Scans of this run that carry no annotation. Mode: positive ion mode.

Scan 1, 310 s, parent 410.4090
(57.0698, 5);
(59.0637, 36);
(60.0580, 3);
(71.0837, 5);
(114.1319, 5);
(149.0231, 53);
(150.0311, 48);
(151.0294, 35);
(167.0311, 5);
(168.0407, 13);
(169.0379, 8);
(262.9794, 3);
(267.1315, 3);
(281.1482, 5);
(323.2109, 4);
(352.3502, 4);
(393.2877, 100);
(393.3133, 6)

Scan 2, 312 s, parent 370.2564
(86.0980, 1);
(88.1127, 2);
(118.9210, 2);
(136.9329, 2);
(162.9469, 19);
(173.1265, 1);
(184.0715, 1);
(222.0193, 6);
(239.1399, 1);
(252.1458, 2);
(262.2533, 13);
(325.2809, 1);
(340.7249, 2);
(352.2396, 2);
(353.3414, 10);
(361.2509, 25);
(361.7496, 2);
(370.2563, 100)

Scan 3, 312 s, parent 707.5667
(184.0740, 1);
(494.4901, 2);
(500.4883, 1);
(518.4942, 1);
(524.4995, 13);
(648.4915, 26);
(707.5649, 100)

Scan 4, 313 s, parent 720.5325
(184.0723, 5);
(185.0753, 1);
(262.2514, 1);
(280.2618, 1);
(461.7859, 1);
(500.4803, 6);
(501.4802, 1);
(518.4921, 8);
(519.5012, 1);
(621.3389, 1);
(680.4257, 2);
(690.9961, 6);
(691.4974, 2);
(720.5332, 100)

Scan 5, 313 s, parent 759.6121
(184.0731, 24);
(701.5569, 100);
(759.6099, 19)

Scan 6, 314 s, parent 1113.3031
(540.4707, 3);
(664.4689, 10);
(665.4705, 2);
(723.5378, 69);
(724.5469, 13);
(725.5554, 2);
(802.4955, 5);
(1082.2979, 13);
(1096.6779, 1);
(1113.2913, 100)

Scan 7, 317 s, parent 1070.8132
(449.3584, 3);
(450.3625, 3);
(621.3513, 10);
(622.3645, 2);
(643.3326, 6);
(644.3168, 10);
(644.3397, 5);
(664.4617, 3);
(679.3885, 19);
(680.4021, 26);
(699.5496, 3);
(721.0355, 2);
(723.5206, 5);
(723.5394, 13);
(724.5510, 9);
(1039.9014, 8);
(1051.0149, 2);
(1070.8033, 100)

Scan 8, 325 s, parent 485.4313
(59.0636, 30);
(266.2685, 7);
(284.2796, 2);
(485.4288, 100)

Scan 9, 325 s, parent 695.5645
(185.0791, 1);
(482.4818, 2);
(488.4821, 1);
(506.4902, 1);
(512.5012, 12);
(580.5414, 6);
(636.4933, 22);
(636.5494, 1);
(693.3407, 1);
(695.5637, 100)

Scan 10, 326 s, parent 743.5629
(146.9810, 1);
(184.0733, 4);
(353.3612, 1);
(538.5170, 1);
(560.4985, 13);
(593.4398, 1);
(652.4692, 1);
(684.4860, 17);
(711.5411, 3);
(712.5554, 1);
(743.5614, 100)

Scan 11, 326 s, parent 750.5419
(184.0734, 7);
(566.4952, 5);
(567.4930, 63);
(652.4609, 3);
(690.4841, 8);
(691.4839, 100);
(692.5325, 11);
(692.5753, 5);
(712.5477, 3);
(719.5202, 4)

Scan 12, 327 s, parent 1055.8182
(528.4744, 3);
(609.4312, 2);
(652.4426, 5);
(652.4681, 16);
(711.5343, 100);
(712.5430, 16);
(723.5463, 2);
(743.5709, 3);
(752.5344, 9);
(754.5394, 5);
(1055.8167, 80)

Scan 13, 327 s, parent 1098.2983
(617.1739, 7);
(652.4729, 19);
(708.4153, 17);
(708.4426, 12);
(711.5339, 100);
(711.5758, 7);
(712.5154, 34);
(712.5583, 14);
(713.5375, 7);
(723.5217, 2);
(750.5553, 5);
(752.5140, 47);
(753.5201, 16);
(754.5355, 7);
(796.5253, 12);
(796.5623, 9);
(1038.4514, 19);
(1098.2828, 57)

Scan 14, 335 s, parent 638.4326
(88.1133, 29);
(223.0495, 1);
(271.2046, 1);
(279.1157, 1);
(335.1754, 2);
(453.1219, 2);
(509.1850, 9);
(565.2455, 6);
(621.3079, 47);
(638.4297, 100)

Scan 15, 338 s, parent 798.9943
(113.1296, 13);
(149.0243, 41);
(167.0313, 10);
(184.0740, 24);
(219.1793, 7);
(279.1683, 3);
(391.2779, 100);
(391.3098, 9);
(392.2903, 6);
(408.3093, 6)

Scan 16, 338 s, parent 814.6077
(184.0729, 13);
(631.4625, 10);
(755.4572, 12);
(756.5503, 100)

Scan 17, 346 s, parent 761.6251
(184.0732, 24);
(703.5731, 100);
(761.6222, 19)

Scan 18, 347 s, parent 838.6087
(184.0733, 10);
(780.5518, 100);
(838.6044, 23)

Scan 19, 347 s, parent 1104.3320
(184.0730, 14);
(542.4753, 6);
(666.4844, 8);
(703.5721, 100);
(704.5798, 20);
(725.5562, 81);
(726.5634, 18);
(780.5565, 15);
(802.5156, 6);
(802.5389, 7);
(1104.3330, 43)

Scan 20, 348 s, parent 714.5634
(184.0735, 46);
(542.4895, 17);
(543.4896, 3);
(573.4860, 18);
(666.4796, 32);
(667.4819, 5);
(703.5730, 100);
(704.5782, 16);
(706.5316, 4)

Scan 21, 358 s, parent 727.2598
(146.9833, 3);
(184.0714, 4);
(522.5399, 4);
(544.5046, 54);
(586.4963, 9);
(668.4989, 100);
(725.2484, 4);
(725.5539, 3)

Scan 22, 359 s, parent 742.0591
(125.0004, 6);
(125.0091, 3);
(146.9833, 2);
(184.0744, 100);
(185.0755, 14);
(568.5171, 3);
(571.4645, 4);
(600.4722, 5);
(600.5156, 13);
(601.4987, 39);
(682.5136, 5);
(728.5605, 15);
(729.5441, 11);
(729.5748, 27);
(729.6007, 18);
(732.5431, 39);
(732.5718, 9)

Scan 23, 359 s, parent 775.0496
(184.0727, 3);
(186.0805, 3);
(419.2569, 2);
(478.3466, 6);
(522.5331, 4);
(550.3298, 7);
(616.1733, 5);
(623.5037, 5);
(646.9086, 1);
(646.9457, 6);
(654.4367, 3);
(684.4858, 1);
(717.6102, 9);
(732.5537, 4);
(764.5779, 1);
(775.0491, 100)

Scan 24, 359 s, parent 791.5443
(184.0726, 19);
(185.0780, 3);
(369.3503, 36);
(370.3546, 35);
(387.3752, 3);
(404.3881, 15);
(405.3907, 14);
(732.5545, 7);
(733.5535, 100);
(754.5164, 5);
(755.5631, 3);
(769.4761, 3)

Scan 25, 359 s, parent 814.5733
(184.0727, 16);
(629.5331, 6);
(673.5078, 3);
(756.5400, 4);
(806.5654, 100);
(814.5708, 69)

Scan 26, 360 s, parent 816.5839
(184.0732, 24);
(185.0784, 1);
(186.0750, 1);
(758.5628, 1);
(804.5380, 1);
(806.5649, 19);
(807.5682, 51);
(808.5721, 55);
(809.5784, 20);
(816.5854, 100)

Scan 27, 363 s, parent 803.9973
(184.0728, 62);
(185.0769, 8);
(413.2682, 4);
(414.2697, 2);
(599.5068, 2);
(621.4825, 24);
(745.4767, 25);
(758.5780, 3);
(780.5385, 2);
(782.5659, 58);
(783.5698, 100);
(784.5704, 49);
(785.5845, 2)

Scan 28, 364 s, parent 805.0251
(146.9811, 6);
(184.0728, 100);
(185.0767, 9);
(599.5015, 6);
(621.4839, 72);
(622.4862, 46);
(645.4927, 10);
(646.4960, 6);
(717.5850, 49);
(745.4737, 55);
(746.4731, 61);
(769.5012, 7);
(780.5470, 29);
(781.5564, 25);
(782.5687, 56);
(783.5728, 31);
(784.5754, 31);
(785.5782, 21)

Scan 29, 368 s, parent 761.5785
(124.9994, 1);
(184.0727, 26);
(185.0759, 14);
(186.0771, 10);
(187.0798, 2);
(759.1447, 1);
(761.5733, 100)

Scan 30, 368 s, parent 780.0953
(146.9803, 4);
(184.0732, 40);
(185.0756, 5);
(575.4988, 8);
(597.4836, 32);
(721.4751, 45);
(758.5659, 61);
(759.5700, 100);
(760.5719, 53);
(761.5755, 3)

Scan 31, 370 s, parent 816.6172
(184.0727, 14);
(758.5665, 100);
(816.6104, 30)

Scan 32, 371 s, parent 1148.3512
(184.0730, 6);
(597.4824, 4);
(721.4789, 8);
(758.5665, 74);
(759.5686, 10);
(780.5475, 100);
(781.5505, 14)

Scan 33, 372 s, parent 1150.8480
(184.0725, 14);
(723.4562, 2);
(758.5656, 100);
(759.5698, 88);
(760.5685, 34);
(761.5790, 3);
(780.5504, 10);
(781.5694, 6);
(782.5660, 20);
(783.5736, 22);
(784.5742, 40);
(785.5832, 22);
(786.5778, 3);
(1150.8353, 11)

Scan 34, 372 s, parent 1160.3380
(184.0727, 7);
(597.4839, 3);
(621.4874, 3);
(721.4682, 6);
(721.4998, 2);
(722.4897, 2);
(758.5696, 46);
(759.5651, 9);
(780.5479, 100);
(781.5485, 46);
(782.5613, 29);
(804.5499, 27);
(805.5422, 3);
(805.5734, 3);
(808.5618, 3);
(1160.3281, 85)

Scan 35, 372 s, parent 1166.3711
(184.0722, 8);
(758.5651, 100);
(759.5685, 21);
(760.5776, 3);
(764.5792, 2);
(766.5715, 2);
(780.5550, 4);
(781.5429, 3);
(782.5637, 40);
(783.5596, 4);
(784.5939, 3);
(792.5870, 4);
(808.5804, 16);
(809.5817, 18);
(810.6110, 3);
(814.5764, 2);
(815.5798, 2)

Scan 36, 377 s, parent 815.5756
(184.0726, 25);
(502.3260, 4);
(504.3412, 5);
(526.3209, 3);
(628.5424, 5);
(629.5416, 6);
(629.5653, 4);
(630.5515, 100);
(632.4995, 3);
(674.4254, 4);
(755.4757, 3);
(756.4887, 6);
(756.5196, 4);
(759.5759, 5);
(784.5704, 2);
(787.4652, 2);
(797.6589, 2);
(808.5938, 3)

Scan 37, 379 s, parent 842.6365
(184.0736, 11);
(784.5840, 100);
(842.6304, 32)

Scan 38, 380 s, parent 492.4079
(101.1037, 7);
(102.1289, 100);
(149.0249, 5);
(251.0449, 13);
(307.1173, 10);
(363.1693, 51);
(411.1077, 2);
(419.2333, 23);
(475.2980, 60);
(492.4088, 54)

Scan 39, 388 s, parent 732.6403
(86.0978, 2);
(124.9999, 5);
(184.0728, 100);
(185.0757, 40);
(714.5966, 11);
(730.2695, 5)

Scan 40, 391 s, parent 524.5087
(224.2361, 4);
(236.2369, 40);
(250.2534, 22);
(254.2476, 6);
(264.2725, 2);
(268.2627, 2);
(476.4797, 2);
(488.4842, 10);
(506.4924, 100);
(524.5021, 23)

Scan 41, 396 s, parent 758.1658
(125.0006, 3);
(184.0735, 100);
(185.0768, 16);
(740.6089, 6)

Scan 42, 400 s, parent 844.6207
(184.0733, 14);
(786.5983, 100);
(834.5997, 3);
(835.6006, 5);
(836.6039, 5);
(837.6105, 3)

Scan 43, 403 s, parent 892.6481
(184.0746, 9);
(550.5621, 4);
(568.5640, 3);
(627.5240, 2);
(697.4633, 2);
(810.5820, 5);
(810.6116, 3);
(833.4807, 2);
(834.6010, 100);
(836.6047, 3)

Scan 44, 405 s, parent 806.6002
(184.0731, 35);
(786.5976, 100);
(806.5927, 92)

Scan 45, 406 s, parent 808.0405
(146.9819, 2);
(184.0726, 33);
(185.0752, 4);
(603.5292, 6);
(625.5135, 21);
(749.5055, 32);
(786.5959, 66);
(787.5990, 100);
(788.6035, 47)

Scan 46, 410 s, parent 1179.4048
(184.0736, 7);
(720.5885, 3);
(749.4969, 3);
(774.6033, 8);
(775.5972, 7);
(784.6073, 4);
(786.5970, 100);
(787.5977, 18);
(794.5878, 3);
(794.6232, 3);
(796.5892, 4);
(797.6025, 4);
(808.5764, 10);
(809.5707, 6);
(809.6079, 5);
(811.5941, 5);
(834.5944, 3);
(836.6099, 3)

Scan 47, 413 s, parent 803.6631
(184.0737, 26);
(185.0774, 2);
(413.2652, 10);
(744.5906, 6);
(745.5919, 84);
(803.6535, 100)

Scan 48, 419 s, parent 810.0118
(124.9988, 3);
(184.0736, 100);
(185.0774, 3);
(626.5159, 4);
(627.5222, 3);
(749.5110, 2);
(750.5107, 6);
(751.5283, 2);
(776.5345, 2);
(784.5887, 6);
(785.5841, 9);
(786.6050, 5);
(800.6317, 3)

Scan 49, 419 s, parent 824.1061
(125.0000, 3);
(184.0732, 100);
(185.0777, 13);
(651.5259, 10);
(652.5369, 7);
(765.4821, 3);
(775.5216, 12);
(776.5309, 10);
(794.6136, 3);
(812.6133, 92);
(813.6192, 86);
(814.6320, 4);
(815.6205, 2);
(821.0248, 2);
(824.1021, 46)

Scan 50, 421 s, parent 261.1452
(88.1130, 5);
(98.9765, 100);
(99.9780, 5);
(99.9819, 8);
(139.9983, 46);
(141.0066, 39);
(141.0326, 6);
(158.9919, 13);
(159.0339, 19);
(159.0787, 4);
(159.9990, 13);
(160.0369, 17);
(191.0681, 2);
(201.0564, 5);
(219.0878, 7);
(226.1358, 7);
(244.1311, 7);
(244.1624, 10)

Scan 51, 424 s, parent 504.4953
(89.0598, 6);
(133.0895, 4);
(151.0964, 33);
(252.2687, 22);
(291.2527, 3);
(319.2877, 11);
(421.2747, 2);
(504.5023, 100)

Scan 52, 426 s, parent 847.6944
(184.0727, 31);
(185.0768, 4);
(759.6331, 2);
(760.6332, 28);
(764.6056, 2);
(788.6143, 7);
(789.6173, 100)

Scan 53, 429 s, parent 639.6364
(88.1136, 30);
(223.0515, 3);
(224.0491, 1);
(264.2704, 3);
(509.1721, 5);
(510.1822, 1);
(510.1976, 4);
(516.4915, 5);
(534.5220, 17);
(552.5266, 7);
(566.2415, 2);
(566.2567, 5);
(622.3093, 19);
(639.6389, 100)

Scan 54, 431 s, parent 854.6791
(184.0715, 13);
(361.2736, 3);
(753.5413, 5);
(753.5667, 8);
(794.6193, 8);
(796.6183, 100);
(854.6747, 57)

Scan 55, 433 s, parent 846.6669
(184.0738, 14);
(788.6139, 100)

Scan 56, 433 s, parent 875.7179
(184.0736, 11);
(788.6130, 100);
(817.6400, 6)

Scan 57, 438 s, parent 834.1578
(184.0731, 24);
(355.0689, 7);
(371.0985, 8);
(429.0859, 3);
(650.5790, 45);
(651.5832, 60);
(774.5721, 58);
(775.5756, 100);
(776.6022, 5);
(807.6429, 7);
(831.9637, 4)

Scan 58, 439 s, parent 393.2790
(57.0724, 5);
(71.0894, 8);
(72.0909, 3);
(113.1341, 4);
(114.1359, 2);
(149.0238, 100);
(150.0272, 88);
(151.0285, 55);
(167.0329, 9);
(168.0402, 14);
(169.0408, 12);
(262.1477, 3);
(280.1595, 8);
(281.1607, 12)

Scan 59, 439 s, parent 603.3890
(88.1122, 100);
(89.1135, 22);
(585.5752, 30)

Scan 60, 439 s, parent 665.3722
(159.0784, 6);
(177.0915, 7);
(215.1389, 9);
(219.1758, 9);
(245.0941, 7);
(279.1124, 15);
(301.1519, 10);
(417.1600, 6);
(483.3634, 7);
(567.2628, 43);
(567.2823, 9);
(605.3071, 54);
(623.3246, 100);
(630.5281, 9);
(647.5842, 7);
(648.4146, 10);
(648.5475, 11);
(665.3723, 44)

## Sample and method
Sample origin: Homo sapiens
Study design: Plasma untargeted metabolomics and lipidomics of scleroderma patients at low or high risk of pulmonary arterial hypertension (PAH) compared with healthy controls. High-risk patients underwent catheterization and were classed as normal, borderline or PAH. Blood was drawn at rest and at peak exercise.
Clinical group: scleroderma with PAH
Method: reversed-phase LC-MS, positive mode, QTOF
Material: plasma
Treatment: rest
Study: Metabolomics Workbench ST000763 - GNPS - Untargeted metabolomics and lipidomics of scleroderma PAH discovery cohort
